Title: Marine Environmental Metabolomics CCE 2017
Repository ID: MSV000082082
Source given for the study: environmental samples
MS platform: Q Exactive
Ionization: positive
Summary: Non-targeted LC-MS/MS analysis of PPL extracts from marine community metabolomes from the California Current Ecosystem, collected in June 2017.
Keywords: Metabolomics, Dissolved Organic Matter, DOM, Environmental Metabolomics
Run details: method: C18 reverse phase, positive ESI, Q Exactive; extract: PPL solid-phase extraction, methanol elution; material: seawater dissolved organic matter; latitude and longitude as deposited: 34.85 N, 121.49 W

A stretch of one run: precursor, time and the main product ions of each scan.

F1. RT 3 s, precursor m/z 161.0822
161.082,999|136.051,49|134.071,202|121.064,289|120.056,947|119.061,185|111.055,116|108.055,72|107.061,65|105.070,35|105.045,47|96.044,263|95.060,196|94.040,41|93.045,674|92.050,88|80.050,41|79.029,152

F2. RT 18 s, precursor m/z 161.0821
161.083,974|136.051,70|134.071,176|121.063,267|120.056,999|119.060,249|119.034,47|111.056,112|108.056,64|107.060,77|105.070,45|105.045,42|96.044,273|95.061,217|94.053,47|93.045,672|92.050,102|79.029,129

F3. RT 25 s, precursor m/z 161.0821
161.083,999|136.051,50|134.071,200|121.064,266|120.056,992|119.061,196|119.034,40|111.056,102|108.056,80|107.060,61|105.070,62|105.045,46|96.045,282|95.061,185|93.045,658|92.049,100|79.029,119|78.034,41

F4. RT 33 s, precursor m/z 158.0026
148.018,21|125.003,999|106.992,368|97.008,451|78.997,63

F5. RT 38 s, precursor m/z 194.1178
194.118,999|179.094,10|176.107,41|162.091,14|148.112,10|135.044,254|134.097,8|132.074,28|131.071,13|124.051,5|121.990,16|121.089,27|118.050,6|107.049,17

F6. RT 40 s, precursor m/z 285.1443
285.145,999|270.121,146|267.135,29|253.119,26|252.111,103|239.139,72|239.103,118|226.129,26|225.124,70|224.115,51|197.092,140|195.114,12|164.920,25|138.091,13|138.055,14|124.076,14|123.047,15|105.037,18

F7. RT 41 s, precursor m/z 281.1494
281.151,999|263.139,251|263.104,24|249.122,13|245.129,217|237.124,13|235.146,9|221.130,15|219.150,14|219.114,17|207.113,13|204.087,13|193.134,17|186.076,9|163.087,9|138.055,11|126.055,15|123.080,9

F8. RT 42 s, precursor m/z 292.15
275.140,271|274.178,102|274.144,999|274.104,398|246.149,121|246.112,114|232.134,170|230.155,89|214.087,97|188.107,89|101.041,92|96.081,342

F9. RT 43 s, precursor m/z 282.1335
282.134,999|264.162,31|264.123,50|246.131,43|240.123,65|236.128,279|224.092,127|222.148,23|222.113,41|194.119,85|191.107,48|178.086,117|176.107,22|160.076,43|151.076,76|149.096,95|134.097,21|105.070,37

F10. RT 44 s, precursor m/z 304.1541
288.194,643|288.162,999|274.146,619|270.152,478|262.180,601|262.146,553|220.134,512|110.060,624|84.081,519

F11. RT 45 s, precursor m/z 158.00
148.019,24|125.003,999|120.981,33|106.992,369|102.970,50|97.008,455|84.960,167|78.997,72

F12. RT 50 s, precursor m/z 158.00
148.018,23|125.003,999|106.992,349|98.060,35|97.008,433|78.997,60

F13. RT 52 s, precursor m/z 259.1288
259.129,999|244.105,224|241.120,19|241.084,33|227.054,17|223.107,38|213.088,78|199.110,38|185.093,18|184.084,112|146.081,58|145.101,17|138.055,14|121.065,17|100.076,16|98.060,15|95.049,16|86.060,44

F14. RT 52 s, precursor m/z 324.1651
324.166,382|292.139,999|274.128,227|260.112,63|242.102,45|230.139,50|190.109,58|178.107,78|160.097,152|146.081,107|130.086,396|118.086,145|116.071,125|98.060,114|94.065,56|88.076,48|87.044,129|84.045,50

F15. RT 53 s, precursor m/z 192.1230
192.123,437|174.113,96|160.097,566|142.086,126|128.071,133|123.964,140|118.086,999|116.071,51|114.092,95|112.076,63|102.055,98|101.060,63|100.076,101|98.060,242|88.076,57|86.060,149|85.029,59|84.045,482

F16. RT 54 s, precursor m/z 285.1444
285.145,999|270.121,179|267.135,9|253.118,17|252.111,114|249.125,9|239.139,67|239.103,109|226.132,35|225.124,67|224.116,62|217.097,8|197.092,140|195.113,14|193.097,7|178.086,6|138.092,7|138.055,13

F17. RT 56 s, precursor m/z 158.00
148.019,22|125.003,999|106.992,363|97.008,441|78.997,66

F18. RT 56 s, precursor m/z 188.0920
188.093,338|170.081,255|156.065,52|152.071,72|146.081,265|129.055,317|128.071,790|126.055,455|114.055,64|111.044,765|110.060,195|100.076,46|98.060,54|86.060,149|85.029,999|84.045,754|83.049,332|82.065,73

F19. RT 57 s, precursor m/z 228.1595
228.160,999|210.149,224|210.116,28|196.096,6|192.139,18|182.118,12|181.951,10|168.102,10|163.941,13|150.092,17|124.076,6|110.060,12|108.081,16|96.081,15

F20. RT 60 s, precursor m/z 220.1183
202.107,99|188.128,141|188.092,618|170.081,867|152.071,130|146.081,248|142.086,100|129.055,337|128.071,992|126.055,273|114.091,88|111.044,999|110.060,267|86.060,135|85.029,907|84.045,243|83.049,362|82.065,76

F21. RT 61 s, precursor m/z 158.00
125.003,999|106.992,355|97.008,432|78.997,68

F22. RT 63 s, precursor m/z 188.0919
188.092,332|170.081,337|152.071,86|146.081,193|129.055,171|128.071,710|126.055,291|111.044,523|110.060,241|100.076,55|98.060,55|97.029,59|87.044,61|86.060,113|85.029,427|84.045,999|83.049,378|82.065,84

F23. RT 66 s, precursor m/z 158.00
148.019,26|125.003,999|106.992,370|97.008,442|78.997,65

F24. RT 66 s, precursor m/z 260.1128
260.110,999|242.103,55|224.092,133|214.108,417|212.092,51|210.076,47|201.070,51|200.092,102|186.076,77|182.082,180|164.071,73|160.097,116|154.087,155|152.071,263|136.076,103|124.076,48|122.060,63|94.065,50

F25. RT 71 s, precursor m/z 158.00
148.019,23|125.003,999|106.992,339|97.008,435|78.997,62

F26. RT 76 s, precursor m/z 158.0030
148.019,24|125.003,999|106.992,364|97.008,445|78.997,68

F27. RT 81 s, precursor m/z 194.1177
194.118,999|176.107,38|176.070,30|170.973,54|166.086,12|162.091,13|149.060,16|148.112,13|148.075,11|142.978,32|141.971,29|135.044,334|121.089,14|107.049,24|82.933,13

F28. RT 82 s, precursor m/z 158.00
148.019,26|125.003,999|106.992,359|98.060,20|97.008,435|78.997,67

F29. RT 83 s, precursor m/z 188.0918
188.092,167|170.081,110|156.066,360|146.081,723|142.087,30|142.050,32|129.055,65|128.071,999|126.055,55|114.055,423|111.044,136|110.060,42|98.060,41|97.029,36|96.044,132|86.060,152|84.045,112|83.049,50

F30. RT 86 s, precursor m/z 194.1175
194.118,999|176.107,37|176.070,18|170.973,38|166.086,11|162.092,7|149.060,11|148.112,11|148.076,16|142.978,24|141.971,18|135.081,11|135.044,313|121.089,17|107.049,24

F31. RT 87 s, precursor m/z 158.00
125.003,999|106.992,350|97.008,428|78.997,61

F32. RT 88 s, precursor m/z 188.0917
188.092,134|170.081,67|156.066,353|146.081,718|142.050,23|129.055,56|128.071,999|126.055,38|114.055,392|111.044,117|110.060,35|98.060,38|96.044,146|86.060,147|84.045,90|83.049,36|82.065,21|82.029,27

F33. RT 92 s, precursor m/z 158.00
125.003,999|106.992,351|97.008,427|78.997,59

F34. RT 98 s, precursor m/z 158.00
148.019,24|125.003,999|106.992,357|98.060,20|97.008,446|78.997,67

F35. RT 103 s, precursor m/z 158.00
148.019,27|125.003,999|106.992,356|97.008,457|78.997,58

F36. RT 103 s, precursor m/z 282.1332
282.134,999|264.124,53|264.088,46|246.131,53|240.123,46|236.129,292|224.092,124|222.113,26|218.119,25|206.082,26|194.117,104|191.107,64|190.088,25|178.086,172|160.076,26|151.076,77|149.096,80|94.065,26

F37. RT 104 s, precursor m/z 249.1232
249.124,999|232.133,75|232.097,19|231.150,25|231.137,18|231.114,164|231.077,23|213.102,32|205.135,11|203.069,12|202.086,64|187.123,252|172.099,70|161.097,11|158.097,79|157.102,11|144.081,37|119.086,12

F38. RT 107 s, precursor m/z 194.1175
194.118,999|177.102,16|176.107,40|176.070,19|176.035,10|170.973,30|166.086,38|149.060,12|148.112,23|148.076,14|147.117,28|142.978,13|135.044,330|121.089,17|107.049,24

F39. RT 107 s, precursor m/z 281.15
281.151,999|263.140,251|263.104,47|245.151,10|245.129,229|245.093,12|236.093,12|235.109,25|221.095,12|219.114,11|218.082,19|192.103,10|175.112,13|147.082,9|136.077,11|133.065,9|124.076,9|123.080,32

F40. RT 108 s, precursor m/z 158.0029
148.019,22|125.003,999|106.992,358|98.060,23|97.008,447|78.997,63

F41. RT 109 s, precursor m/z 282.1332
282.134,999|264.123,46|264.085,57|246.132,32|240.123,54|236.128,288|224.092,109|222.113,32|218.119,34|194.117,99|191.106,42|178.086,116|176.107,26|160.076,35|151.075,87|149.096,98|131.086,29|107.085,22

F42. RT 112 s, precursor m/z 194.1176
194.118,999|177.104,19|177.091,8|176.107,55|176.071,39|176.034,10|170.973,21|166.086,54|162.055,17|152.070,17|149.060,10|148.112,12|148.076,16|147.117,26|142.978,11|141.970,9|135.044,351|107.049,24

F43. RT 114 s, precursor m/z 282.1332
282.134,999|264.123,33|264.086,28|240.124,63|236.128,323|224.092,132|222.113,31|218.117,27|194.118,107|191.107,66|178.087,147|176.107,23|160.076,41|151.076,85|149.096,86|132.081,24|107.086,26|105.070,26

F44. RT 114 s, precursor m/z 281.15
281.150,999|264.122,19|264.087,27|263.139,216|263.103,51|245.129,224|245.092,16|237.123,27|236.092,15|235.107,23|221.094,43|219.114,25|147.081,10|136.076,19|123.079,48|122.071,26|121.102,16|119.086,15

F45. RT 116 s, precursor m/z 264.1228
264.124,999|247.109,10|246.150,27|246.112,241|246.076,16|232.118,25|228.102,29|222.113,11|220.134,19|218.118,68|214.107,21|203.094,10|200.107,9|196.097,65|172.076,10|160.113,26|128.071,17|126.055,9

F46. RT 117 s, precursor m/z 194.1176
194.118,999|177.102,10|176.107,92|176.071,40|170.974,21|166.086,88|162.092,13|162.055,24|152.071,14|149.060,13|148.112,21|148.075,18|147.117,56|142.978,12|135.044,392|134.096,9|107.049,26|91.054,15

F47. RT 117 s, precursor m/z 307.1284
307.129,999|290.102,30|289.150,37|289.118,428|289.081,39|271.107,36|263.139,41|262.106,13|261.123,64|245.130,60|244.097,28|243.107,15|229.098,16|214.107,16|187.112,16|173.097,17|161.097,14|159.117,14

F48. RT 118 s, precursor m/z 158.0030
148.019,27|125.003,999|112.076,21|106.992,350|97.008,449|78.997,73

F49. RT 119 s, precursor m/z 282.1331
282.134,999|264.119,28|246.133,30|240.123,45|236.128,283|224.092,148|222.113,33|218.117,28|194.118,119|191.107,68|178.087,148|176.107,27|160.076,30|151.076,94|149.096,103|132.081,25|131.086,26|105.070,24

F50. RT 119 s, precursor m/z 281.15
281.149,999|264.086,7|263.138,222|263.102,55|249.087,7|245.129,219|237.123,12|236.091,7|235.107,14|221.130,7|221.095,33|219.113,7|218.081,7|207.113,17|193.134,6|177.103,14|136.076,23|136.062,12

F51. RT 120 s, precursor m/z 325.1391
325.140,999|308.112,89|307.164,27|307.129,334|307.090,95|290.102,51|289.118,147|280.119,50|279.134,81|279.094,64|263.141,25|262.108,76|261.122,62|234.113,26|205.086,49|173.096,61|124.076,26|110.060,49

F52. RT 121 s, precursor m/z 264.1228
264.124,999|246.152,13|246.112,316|232.118,17|228.103,45|222.113,8|220.134,20|218.118,99|214.108,17|204.103,8|203.094,19|200.108,19|196.097,9|190.087,18|185.084,8|160.113,23|128.071,8|111.044,14

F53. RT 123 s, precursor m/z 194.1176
194.118,999|176.107,132|176.071,54|170.973,21|166.086,39|162.092,15|162.055,26|152.071,9|148.112,30|148.075,16|147.117,51|142.979,12|135.044,346|134.096,9|120.081,11|107.049,28|100.112,31

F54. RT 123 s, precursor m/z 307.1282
307.129,999|289.151,52|289.118,191|289.081,29|271.107,32|263.139,62|261.123,75|247.107,37|245.129,73|243.137,26|214.108,46|201.091,17|159.081,18|145.102,19|124.076,31|116.071,40|111.044,30|83.049,33

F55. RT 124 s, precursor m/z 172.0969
172.097,999|154.122,31|154.086,324|148.977,263|131.070,40|130.967,91|130.086,46|125.961,64|113.060,624|112.076,137|110.060,83|107.951,42|98.060,84|96.045,721|95.049,74|87.044,33|85.065,115|83.049,43

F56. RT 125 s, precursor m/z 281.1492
281.149,999|264.122,17|264.087,11|263.139,230|263.103,38|245.129,280|237.123,10|236.091,9|235.107,19|221.129,9|221.094,23|219.149,12|219.113,8|207.113,9|193.134,11|175.074,8|162.041,14|136.062,15

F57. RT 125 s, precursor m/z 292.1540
292.155,999|275.142,19|274.145,126|274.111,35|264.123,8|256.134,22|248.167,8|246.150,23|246.114,25|230.117,9|228.139,18|162.091,8|154.087,7|148.075,8|124.076,8|122.061,11|110.097,8|96.081,36

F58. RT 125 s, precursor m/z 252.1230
252.123,443|234.151,31|234.113,999|234.079,52|216.102,34|207.113,26|206.117,37|206.082,54|192.101,35|188.108,21|178.086,67|162.092,32|152.071,28|124.076,21

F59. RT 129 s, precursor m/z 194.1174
194.117,999|176.107,178|176.071,26|170.973,22|166.086,27|162.092,30|152.070,12|149.071,9|149.059,12|148.112,41|148.075,17|142.978,12|135.044,380|134.096,14|124.051,21|120.081,10|107.049,24|80.050,9

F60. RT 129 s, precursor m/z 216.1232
216.124,999|198.113,56|198.076,76|184.097,96|172.097,59|170.081,51|166.086,76|156.102,168|154.123,100|148.097,102|142.086,88|140.071,254|125.060,84|124.076,101|113.060,109|112.076,54|111.044,51|98.060,336

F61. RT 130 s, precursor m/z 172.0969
172.097,999|154.123,21|154.087,319|148.977,206|140.107,23|131.070,37|130.967,88|130.087,31|126.092,20|125.961,59|113.060,589|112.076,118|110.060,90|107.951,50|98.060,79|96.044,706|95.049,61|85.065,125

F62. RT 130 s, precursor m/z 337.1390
337.140,999|320.115,54|319.164,40|319.128,361|319.091,60|305.112,30|301.118,106|301.083,19|293.149,51|291.133,80|291.093,41|277.118,41|275.139,73|274.104,25|273.121,49|175.075,31|135.080,19|131.086,21

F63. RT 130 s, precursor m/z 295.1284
295.129,999|278.101,75|277.151,44|277.118,312|277.082,37|263.103,79|259.107,41|251.139,36|249.125,81|235.108,44|233.129,79|232.098,39|231.115,81|188.107,30|140.071,18|124.076,35|119.086,18|109.065,27

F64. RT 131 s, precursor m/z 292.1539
292.155,999|275.140,14|274.177,8|274.144,194|274.110,38|264.124,12|256.134,22|246.150,16|246.113,11|228.140,15|214.087,6|192.066,12|163.076,7|138.056,9|122.060,11|110.097,13|96.081,65|83.073,7

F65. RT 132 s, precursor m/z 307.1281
307.129,999|290.103,40|289.153,40|289.118,247|275.102,42|263.139,71|261.123,51|246.133,62|245.129,86|214.108,191|182.082,33|164.071,46|126.055,47|116.071,168|110.060,48|88.076,40|85.029,32|83.049,33

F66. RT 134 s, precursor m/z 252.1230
252.123,502|235.109,29|234.150,37|234.113,999|234.075,43|220.097,24|216.103,46|206.116,35|206.081,36|192.102,68|190.086,24|188.107,39|178.086,29

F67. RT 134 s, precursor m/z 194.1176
194.117,999|179.080,19|176.142,13|176.107,277|176.071,41|170.973,15|166.086,32|163.061,18|162.091,57|148.112,73|148.075,15|142.060,15|141.970,11|135.044,395|134.097,23|124.051,116|107.049,33|100.112,31

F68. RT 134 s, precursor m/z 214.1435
214.144,999|196.133,245|196.097,29|196.079,22|196.063,38|196.025,59|178.123,64|154.123,124|142.086,62|136.112,247|133.101,82|124.076,24|119.086,150|95.085,30|93.070,31|91.054,27|88.040,28|82.065,25

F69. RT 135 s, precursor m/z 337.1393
337.140,999|320.112,51|319.164,48|319.129,341|319.090,56|305.114,44|301.118,122|293.151,32|291.133,79|291.091,28|277.118,47|275.139,82|273.121,46|259.109,25|241.098,29|185.096,28|157.102,33|124.076,29

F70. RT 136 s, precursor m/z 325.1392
325.140,999|308.112,113|307.128,533|307.090,83|293.114,54|290.103,59|289.116,122|280.119,43|279.133,114|275.104,92|265.118,45|263.139,79|262.108,70|261.123,78|247.106,60|220.098,48|173.097,50|124.076,54

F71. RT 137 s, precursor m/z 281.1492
281.150,999|264.124,21|263.139,210|263.103,92|245.130,99|237.123,52|236.091,18|235.145,27|235.108,24|221.093,21|219.150,44|207.114,32|193.134,93|192.102,23|179.118,24|177.103,19|175.112,23|124.076,41

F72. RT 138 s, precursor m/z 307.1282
307.130,999|290.104,51|289.154,51|289.118,269|289.080,39|278.139,26|275.141,28|275.103,50|271.108,56|263.139,48|262.108,25|261.121,48|258.113,35|247.107,36|245.129,82|218.118,28|122.071,43|111.044,25

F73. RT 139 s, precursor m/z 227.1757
227.176,999|209.165,237|195.113,6|181.086,10|167.070,10|163.075,8|149.060,7|124.076,7|121.065,9|115.076,11|114.092,138|113.107,32|111.044,6|107.086,7|97.065,13|96.081,206|93.070,8|79.055,20

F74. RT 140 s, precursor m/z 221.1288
221.129,999|204.102,13|203.118,459|203.081,25|193.134,36|193.061,13|188.095,24|176.107,15|175.123,191|175.075,18|164.095,12|163.087,13|161.097,18|160.099,10|146.084,65|143.034,13|119.086,13|105.070,10
